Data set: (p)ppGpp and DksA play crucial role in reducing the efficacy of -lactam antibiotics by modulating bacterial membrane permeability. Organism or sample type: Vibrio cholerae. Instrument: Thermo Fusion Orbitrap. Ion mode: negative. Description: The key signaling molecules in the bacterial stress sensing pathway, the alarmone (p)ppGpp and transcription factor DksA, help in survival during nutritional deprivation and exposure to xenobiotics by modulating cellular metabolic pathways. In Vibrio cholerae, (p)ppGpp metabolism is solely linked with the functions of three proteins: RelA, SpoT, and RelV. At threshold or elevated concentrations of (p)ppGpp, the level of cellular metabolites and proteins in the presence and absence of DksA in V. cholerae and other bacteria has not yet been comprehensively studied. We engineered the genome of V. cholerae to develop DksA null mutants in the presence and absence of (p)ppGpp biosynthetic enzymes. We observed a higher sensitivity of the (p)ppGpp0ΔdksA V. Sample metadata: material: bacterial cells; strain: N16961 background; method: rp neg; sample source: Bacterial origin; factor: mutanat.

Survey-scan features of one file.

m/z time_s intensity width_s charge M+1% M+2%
344.9376 58 5.4e3 9 - - -
176.9785 58 5.4e3 9 - - -
299.9190 60 2.4e4 16 - - -
457.0505 60 2.2e4 11 - - -
216.9668 60 2.0e4 11 - - -
103.9200 60 1.6e4 35 - - -
255.9290 60 1.4e4 11 - - -
248.9217 60 1.4e4 14 - - -
236.9348 60 1.2e4 9 - - -
479.0323 60 1.1e4 9 - - -
239.9739 60 1.1e4 11 - - -
133.4232 60 9.2e3 9 - - -
136.8627 60 8.3e3 11 - - -
252.9603 60 8.1e3 9 - - -
132.6069 60 7.9e3 9 - - -
320.9554 60 7.2e3 7 - - -
90.9953 60 6.7e3 12 - - -
284.9543 60 6.6e3 9 - - -
143.9514 60 6.1e3 11 - - -
367.9064 60 5.8e3 14 - - -
256.9214 60 5.0e3 12 - - -
284.8383 60 4.3e3 12 - - -
482.1871 62 2.0e4 9 - - -
243.0987 62 1.6e4 7 - - -
391.0162 62 1.4e4 9 - - -
199.8994 62 1.0e4 35 - - -
90.9946 62 6.9e3 35 - - -
620.0538 62 6.2e3 18 - - -
90.7729 62 6.1e3 55 - - -
126.0195 62 5.1e3 14 - - -
595.6641 62 4.9e3 14 - - -
192.0336 62 4.8e3 12 - - -
163.0399 62 4.2e3 12 - - -
68.9955 63 1.8e4 12 - - -
297.0706 63 1.8e4 11 - - -
137.8989 63 8.9e3 57 - - -
78.9857 63 8.2e3 7 - - -
145.0982 63 7.6e3 7 - - -
170.8332 63 7.3e3 48 - - -
308.1102 63 7.1e3 7 - - -
257.8568 63 5.6e3 11 - - -
168.8361 63 5.5e3 14 - - -
74.0246 63 5.4e3 16 - - -
126.8899 63 4.1e3 14 - - -
197.9024 65 3.5e4 101 - - -
267.0964 65 2.8e4 9 - - -
164.9569 65 2.6e4 55 - - -
260.9943 65 2.5e4 9 - - -
134.8647 65 2.4e4 46 - - -
148.9187 65 2.0e4 88 - - -
490.8175 65 1.6e4 46 - - -
90.9926 65 1.5e4 28 - - -
536.8229 65 1.4e4 62 - - -
315.8336 65 1.3e4 11 - - -
232.9319 65 1.3e4 181 - - -
136.9097 65 1.2e4 28 - - -
362.8755 65 1.2e4 99 - - -
136.8629 65 1.1e4 12 - - -
262.0021 65 1.0e4 7 - - -
182.8966 65 9.3e3 28 - - -
182.9000 65 8.9e3 35 - - -
141.8680 65 8.5e3 44 - - -
145.9416 65 8.5e3 53 - - -
306.9999 65 7.8e3 7 - - -
148.9496 65 6.6e3 181 - - -
223.9022 65 4.7e3 19 - - -
576.8154 65 4.2e3 12 - - -
146.0821 67 2.8e4 9 - - -
194.9243 67 2.4e4 94 - - -
221.9469 67 2.2e4 34 - - -
242.0784 67 1.9e4 9 - - -
306.0499 67 1.7e4 9 - - -
391.9005 67 1.6e4 58 - - -
164.9272 67 1.5e4 37 - - -
165.0226 67 1.3e4 11 - - -
91.0137 67 1.1e4 12 - - -
320.8645 67 7.9e3 97 - - -
438.5842 67 7.3e3 60 - - -
126.8808 67 6.4e3 51 - - -
181.9471 67 5.9e3 51 - - -
309.8797 67 5.9e3 48 - - -
143.8650 67 5.1e3 41 - - -
232.9446 67 4.9e3 11 - - -
211.9181 67 4.2e3 18 - - -
213.8732 67 4.2e3 16 - - -
409.0517 67 4.1e3 14 - - -
414.0434 69 3.7e4 11 - - -
347.0400 69 1.4e4 9 - - -
288.0839 69 1.4e4 14 - - -
439.0964 69 1.3e4 19 - - -
291.0836 69 1.3e4 12 - - -
245.0780 69 1.1e4 11 - - -
90.9956 69 1.0e4 12 - - -
347.0530 69 9.2e3 18 - - -
294.0832 69 8.5e3 11 - - -
208.9316 69 8.2e3 88 - - -
311.0500 69 6.4e3 9 - - -
117.9357 69 5.1e3 145 - - -
334.8803 69 3.1e3 14 - - -
325.0538 69 3.1e3 7 - - -
133.0154 70 3.1e4 5 - - -
186.0188 70 3.0e4 5 - - -
269.0757 70 2.3e4 7 - - -
189.9315 70 1.4e4 57 - - -
294.9648 70 1.2e4 5 - - -
101.9408 70 1.1e4 74 - - -
444.9730 70 1.0e4 9 - - -
146.9612 70 9.7e3 18 - - -
404.0147 70 9.1e3 12 - - -
171.0298 70 8.6e3 12 - - -
384.0329 70 7.0e3 11 - - -
371.0920 70 6.1e3 7 - - -
159.8938 70 4.5e3 51 - - -
257.0435 72 3.4e4 11 - - -
123.9463 72 1.1e4 101 - - -
189.8706 72 9.3e3 66 - - -
219.8627 72 9.1e3 71 - - -
184.9159 72 7.9e3 166 - - -
554.8335 72 7.6e3 34 - - -
116.9207 72 5.4e3 66 - - -
328.0587 74 3.3e4 16 - - -
131.0348 74 1.8e4 117 - - -
301.9348 74 9.4e3 14 - - -
73.0293 74 6.7e3 16 - - -
437.9062 74 4.4e3 23 - - -
213.8893 76 3.5e4 11 - - -
174.0019 76 3.4e4 9 - - -
234.0620 76 2.6e4 18 - - -
215.8863 76 2.1e4 11 - - -
204.9934 76 1.6e4 11 - - -
118.9267 76 1.6e4 156 - - -
348.8593 76 1.5e4 94 - - -
91.0142 76 1.4e4 18 - - -
218.9823 76 1.4e4 9 - - -
223.9181 76 1.3e4 9 - - -
173.9261 76 1.2e4 133 - - -
190.9495 76 9.8e3 9 - - -
189.9570 76 8.6e3 7 - - -
229.9525 76 8.1e3 9 - - -
358.9883 76 6.3e3 12 - - -
250.9372 76 6.3e3 7 - - -
171.9468 76 6.2e3 7 - - -
225.9153 76 4.4e3 7 - - -
114.9339 77 2.5e4 156 - - -
146.9829 77 1.7e4 9 - - -
188.9491 77 1.6e4 9 - - -
201.0380 77 1.4e4 7 - - -
283.9294 77 1.2e4 11 - - -
118.0508 77 8.5e3 16 - - -
224.9994 77 7.7e3 9 - - -
273.9007 77 7.5e3 7 - - -
369.9218 77 7.1e3 14 - - -
731.0072 77 7.0e3 14 - - -
254.9761 77 5.2e3 7 - - -
364.9999 77 5.1e3 16 - - -
291.8747 77 4.5e3 23 - - -
191.9307 77 4.4e3 35 - - -
146.9232 79 3.8e4 7 - - -
130.0508 79 1.5e4 44 - - -
242.0283 79 1.4e4 14 - - -
700.0778 79 1.4e4 14 - - -
114.0195 79 8.7e3 16 - - -
273.9659 79 7.0e3 11 - - -
259.0187 79 6.8e3 16 - - -
158.0458 79 4.4e3 21 - - -
216.0312 81 2.3e4 11 - - -
292.9664 81 1.9e4 9 - - -
308.0989 81 1.5e4 16 - - -
293.9742 81 8.2e3 9 - - -
264.0103 81 7.5e3 16 - - -
620.0540 81 3.7e3 12 - - -
256.0045 83 2.7e4 9 - - -
283.9994 83 2.0e4 9 - - -
325.0890 83 1.6e4 11 - - -
197.8898 83 1.5e4 27 - - -
242.8876 83 1.3e4 51 - - -
166.0509 83 1.1e4 14 - - -
329.9429 83 1.1e4 7 - - -
136.8629 83 9.6e3 12 - - -
236.0052 83 9.6e3 7 - - -
224.9088 83 9.5e3 23 - - -
284.9454 83 8.9e3 7 - - -
98.9557 83 8.5e3 131 - - -
241.9837 83 8.4e3 7 - - -
261.9426 83 6.0e3 9 - - -
123.0216 83 5.6e3 7 - - -
161.9135 83 4.0e3 25 - - -
162.9334 83 3.6e3 12 - - -
269.9556 85 3.1e4 9 - - -
294.8922 85 3.1e4 11 - - -
267.9552 85 3.1e4 11 - - -
251.9828 85 2.7e4 11 - - -
257.9998 85 2.6e4 11 - - -
302.9240 85 2.3e4 9 - - -
333.9819 85 2.2e4 9 - - -
308.9584 85 2.0e4 11 - - -
352.9064 85 1.9e4 9 - - -
362.9353 85 1.8e4 11 - - -
221.9500 85 1.7e4 12 - - -
250.9529 85 1.7e4 11 - - -
380.9402 85 1.6e4 9 - - -
286.8605 85 1.6e4 11 - - -
240.9240 85 1.4e4 9 - - -
181.9804 85 1.4e4 9 - - -
335.9427 85 1.3e4 7 - - -
325.9872 85 1.2e4 7 - - -
274.9166 85 1.2e4 9 - - -
274.9291 85 1.2e4 7 - - -
232.8587 85 1.1e4 53 - - -
286.9457 85 9.7e3 7 - - -
271.9511 85 9.6e3 11 - - -
337.9430 85 9.5e3 7 - - -
319.9702 85 9.3e3 7 - - -
257.9263 85 9.2e3 9 - - -
247.8975 85 9.2e3 9 - - -
249.8943 85 8.7e3 12 - - -
319.9142 85 8.6e3 7 - - -
448.9278 85 8.4e3 9 - - -
354.9034 85 8.3e3 7 - - -
346.8717 85 8.2e3 9 - - -
264.9004 85 7.7e3 7 - - -
352.9455 85 7.7e3 7 - - -
240.9027 85 7.0e3 67 - - -
205.9861 85 6.9e3 9 - - -
305.9869 85 6.2e3 7 - - -
153.8999 85 5.5e3 21 - - -
214.8926 85 5.3e3 67 - - -
186.9340 85 4.2e3 23 - - -
94.9249 85 3.5e3 14 - - -
129.0192 86 3.4e4 16 - - -
216.8771 86 1.6e4 27 - - -
303.9359 86 1.6e4 11 - - -
191.8550 86 9.7e3 41 - - -
185.8656 86 6.4e3 44 - - -
246.8645 86 6.0e3 53 - - -
245.9470 88 9.2e3 21 - - -
234.8558 88 7.6e3 30 - - -
91.2348 88 5.9e3 42 - - -
244.8847 88 4.9e3 42 - - -
278.8534 88 4.6e3 27 - - -
146.9340 88 4.5e3 41 - - -
223.9022 88 4.3e3 16 - - -
334.8803 88 4.0e3 14 - - -
156.0301 90 2.0e4 14 - - -
205.9359 90 1.9e4 172 - - -
143.9353 90 1.3e4 173 - - -
136.8630 90 1.3e4 12 - - -
90.9952 90 1.1e4 7 - - -
323.9004 90 9.7e3 101 - - -
148.9389 90 7.7e3 81 - - -
262.9119 90 6.5e3 88 - - -
186.8976 90 6.5e3 34 - - -
165.9290 90 5.9e3 58 - - -
311.8521 90 5.8e3 23 - - -
250.9209 90 3.9e3 21 - - -
196.8947 90 3.5e3 14 - - -
269.9066 90 3.5e3 18 - - -
352.8538 92 3.0e4 165 - - -
203.9366 92 1.4e4 73 - - -
245.0781 92 1.1e4 16 - - -
208.9346 92 1.0e4 88 - - -
91.0127 92 8.4e3 50 - - -
182.8966 92 5.5e3 37 - - -
213.8732 92 4.9e3 25 - - -
117.0192 93 3.2e4 58 - - -
245.8949 93 3.1e4 14 - - -
257.9138 93 3.0e4 172 - - -
163.9413 93 2.0e4 173 - - -
260.9165 93 1.5e4 83 - - -
91.0140 93 1.4e4 18 - - -
99.9256 93 1.2e4 136 - - -
182.9193 93 1.2e4 11 - - -
187.8735 93 1.1e4 101 - - -
102.9334 93 8.4e3 55 - - -
350.8584 93 6.0e3 64 - - -
114.9897 93 5.9e3 14 - - -
218.8760 93 5.8e3 9 - - -
159.8867 93 5.2e3 16 - - -
85.0293 93 4.9e3 37 - - -
194.8557 93 4.8e3 14 - - -
152.9253 93 3.9e3 11 - - -
330.8994 93 3.6e3 12 - - -
189.8614 93 2.9e3 9 - - -
111.0086 95 3.7e4 16 - - -
226.9093 95 2.3e4 14 - - -
142.9985 95 2.0e4 11 - - -
259.0074 95 1.8e4 14 - - -
307.8562 95 1.7e4 87 - - -
216.8804 95 1.7e4 16 - - -
134.8660 95 1.7e4 48 - - -
167.0210 95 1.6e4 12 - - -
209.9190 95 1.5e4 85 - - -
261.8511 95 1.3e4 87 - - -
203.1038 95 1.3e4 9 - - -
280.9893 95 1.1e4 14 - - -
228.9047 95 1.0e4 12 - - -
213.0017 95 8.5e3 12 - - -
259.0406 95 8.2e3 12 - - -
275.9975 95 8.1e3 12 - - -
248.9785 95 7.4e3 11 - - -
211.9145 95 6.2e3 78 - - -
279.9080 95 6.0e3 12 - - -
421.8839 95 6.0e3 18 - - -
199.9414 95 5.9e3 14 - - -
144.9431 95 5.5e3 88 - - -
396.8912 95 4.8e3 11 - - -
369.8440 95 4.4e3 51 - - -
247.8925 95 4.4e3 9 - - -
213.8831 95 4.4e3 21 - - -
290.9449 95 4.3e3 12 - - -
217.8502 95 3.7e3 30 - - -
266.8509 95 3.4e3 51 - - -
257.0435 97 2.4e4 12 - - -
179.9362 97 2.3e4 173 - - -
149.0454 97 1.7e4 12 - - -
150.9827 97 1.5e4 55 - - -
284.0625 97 1.5e4 14 - - -
169.0117 97 1.5e4 19 - - -
309.8565 97 1.4e4 48 - - -
236.9266 97 1.3e4 168 - - -
198.9364 97 1.2e4 69 - - -
102.9486 97 1.1e4 177 - - -
357.9243 97 1.1e4 16 - - -
319.9838 97 8.5e3 11 - - -
297.9008 97 7.0e3 11 - - -
223.9629 97 6.9e3 55 - - -
263.9575 97 6.8e3 14 - - -
377.8441 97 5.3e3 41 - - -
343.8674 97 4.5e3 16 - - -
163.9134 97 4.3e3 23 - - -
257.8567 97 4.0e3 34 - - -
323.0288 97 3.6e3 12 - - -
165.8943 97 3.4e3 11 - - -
104.9280 97 3.1e3 14 - - -
105.0192 99 3.2e4 94 - - -
224.9214 99 1.9e4 170 - - -
245.1144 99 1.4e4 14 - - -
129.9362 99 1.1e4 136 - - -
324.8810 99 5.5e3 27 - - -
345.9319 99 4.9e3 9 - - -
286.9084 99 4.5e3 65 - - -
511.7924 99 3.2e3 28 - - -
243.0624 100 2.1e4 18 - - -
327.8594 100 5.9e3 78 - - -
372.0703 100 5.6e3 9 - - -
576.8157 100 3.3e3 16 - - -
172.9578 100 2.9e3 12 - - -
115.9205 102 3.7e4 9 - - -
173.0089 102 1.6e4 16 - - -
91.0142 102 1.3e4 37 - - -
185.9938 102 8.3e3 12 - - -
254.9903 102 7.2e3 9 - - -
187.0248 102 4.6e3 14 - - -
106.9435 102 4.2e3 37 - - -
410.8125 102 3.2e3 28 - - -
92.0252 104 3.2e4 12 - - -
275.8798 104 2.5e4 172 - - -
192.9898 104 2.3e4 12 - - -
213.0129 104 1.9e4 12 - - -
256.8934 104 1.5e4 67 - - -
415.9289 104 1.0e4 11 - - -
348.9493 104 8.3e3 9 - - -
135.0503 104 7.9e3 9 - - -
397.9237 104 7.8e3 11 - - -
337.9124 104 7.6e3 9 - - -
173.0063 104 7.4e3 23 - - -
262.9744 104 6.0e3 9 - - -
264.9894 104 5.9e3 9 - - -
207.9761 104 5.4e3 157 - - -
218.9926 104 5.1e3 9 - - -
286.9803 104 5.0e3 7 - - -
273.1207 104 4.7e3 18 - - -
209.9268 104 3.9e3 27 - - -
251.9588 104 3.8e3 7 - - -
280.9616 104 3.4e3 7 - - -
229.8743 106 3.2e4 85 - - -
325.9593 106 2.6e4 12 - - -
335.8911 106 2.3e4 62 - - -
287.9964 106 2.2e4 12 - - -
260.9774 106 2.1e4 11 - - -
171.0079 106 2.0e4 12 - - -
264.0740 106 1.8e4 9 - - -
236.9565 106 1.5e4 11 - - -
272.9578 106 1.4e4 14 - - -
234.9561 106 1.4e4 12 - - -
286.0560 106 1.2e4 9 - - -
277.8769 106 1.2e4 28 - - -
332.9768 106 1.1e4 9 - - -
231.8714 106 1.1e4 57 - - -
393.9467 106 1.1e4 9 - - -
292.9882 106 1.1e4 11 - - -
302.9436 106 1.1e4 11 - - -
304.9439 106 9.6e3 11 - - -
282.9623 106 8.6e3 9 - - -
194.9873 106 8.4e3 16 - - -
396.8812 106 7.8e3 9 - - -
302.8989 106 7.6e3 62 - - -
304.9866 106 7.6e3 9 - - -
198.0268 106 7.1e3 9 - - -
288.8770 106 6.7e3 11 - - -
